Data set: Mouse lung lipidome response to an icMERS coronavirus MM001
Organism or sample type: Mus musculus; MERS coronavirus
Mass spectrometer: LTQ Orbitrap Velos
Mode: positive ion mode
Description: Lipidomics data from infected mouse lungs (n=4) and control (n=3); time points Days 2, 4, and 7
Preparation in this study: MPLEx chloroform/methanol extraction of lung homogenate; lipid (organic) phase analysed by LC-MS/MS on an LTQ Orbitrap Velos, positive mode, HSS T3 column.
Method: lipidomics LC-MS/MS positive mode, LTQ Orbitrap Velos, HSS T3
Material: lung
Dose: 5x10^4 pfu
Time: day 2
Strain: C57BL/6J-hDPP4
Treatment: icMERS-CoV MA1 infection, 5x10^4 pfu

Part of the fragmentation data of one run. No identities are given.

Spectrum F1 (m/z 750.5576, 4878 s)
361.3146; 18 / 364.2659; 53 / 387.3691; 21 / 390.3162; 57 / 609.6476; 21 / 626.6689; 54 / 652.6754; 29 / 663.7421; 15 / 690.5540; 27 / 691.6221; 19 / 692.5138; 18 / 732.0127; 27 / 732.7394; 100 / 733.7039; 30

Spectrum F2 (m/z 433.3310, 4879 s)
98.9843; 100 / 149.0233; 19 / 208.9529; 9 / 210.9498; 13

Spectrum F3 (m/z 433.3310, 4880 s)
85.1188; 29 / 127.0929; 50 / 141.1092; 54 / 149.0378; 18 / 154.1486; 13 / 275.0898; 100 / 289.1306; 77 / 293.2058; 17 / 307.2154; 22 / 320.9746; 61 / 322.9493; 59 / 373.3707; 14 / 415.3265; 46 / 416.3134; 13

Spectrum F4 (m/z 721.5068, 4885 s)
184.0732; 100 / 185.0767; 11

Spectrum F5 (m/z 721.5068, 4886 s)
184.0900; 100 / 533.5239; 10 / 580.7115; 10 / 591.6452; 15 / 595.6187; 29 / 597.7301; 27 / 623.7186; 47 / 661.4999; 51 / 663.7061; 26 / 677.6375; 10 / 686.4200; 19 / 702.9359; 54 / 703.7467; 85 / 704.7323; 52

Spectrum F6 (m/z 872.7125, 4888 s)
184.0504; 35 / 551.6815; 5 / 573.6862; 18 / 575.6328; 48 / 577.7278; 10 / 599.6111; 48 / 601.6379; 10 / 687.7861; 9 / 813.7031; 4 / 837.9427; 8 / 854.8402; 10 / 855.8745; 100

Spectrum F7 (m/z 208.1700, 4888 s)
116.1225; 11 / 123.1082; 7 / 148.1317; 37 / 163.1803; 8 / 164.0996; 10 / 166.1727; 73 / 167.0153; 12 / 168.1207; 12 / 173.1229; 11 / 176.1578; 11 / 189.1554; 12 / 190.2134; 78 / 191.1034; 100

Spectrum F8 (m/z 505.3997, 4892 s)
347.3249; 9 / 365.2823; 11 / 420.2333; 10 / 439.5156; 13 / 445.1732; 45 / 447.1662; 39 / 449.5012; 14 / 461.0309; 10 / 464.2910; 15 / 469.8711; 9 / 471.8992; 11 / 487.5031; 100 / 488.4028; 26 / 497.0044; 27

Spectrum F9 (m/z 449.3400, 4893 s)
141.1537; 72 / 289.1786; 43 / 290.2326; 68 / 291.2643; 100 / 295.7005; 15 / 308.3243; 14 / 309.2760; 43 / 389.3319; 26 / 390.2621; 13 / 391.2470; 22 / 407.4013; 13 / 408.4332; 11 / 431.3934; 70 / 432.5103; 24

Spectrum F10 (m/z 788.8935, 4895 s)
184.0735; 3 / 284.3317; 2 / 788.8950; 100

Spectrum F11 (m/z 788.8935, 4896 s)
789.2198; 100

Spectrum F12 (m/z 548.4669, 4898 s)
264.3037; 7 / 306.2800; 7 / 341.3973; 6 / 461.4272; 7 / 488.4179; 22 / 489.4424; 17 / 490.4102; 13 / 491.4292; 7 / 502.6679; 6 / 512.3981; 6 / 513.5788; 9 / 530.4839; 100 / 531.4865; 70 / 540.2679; 6
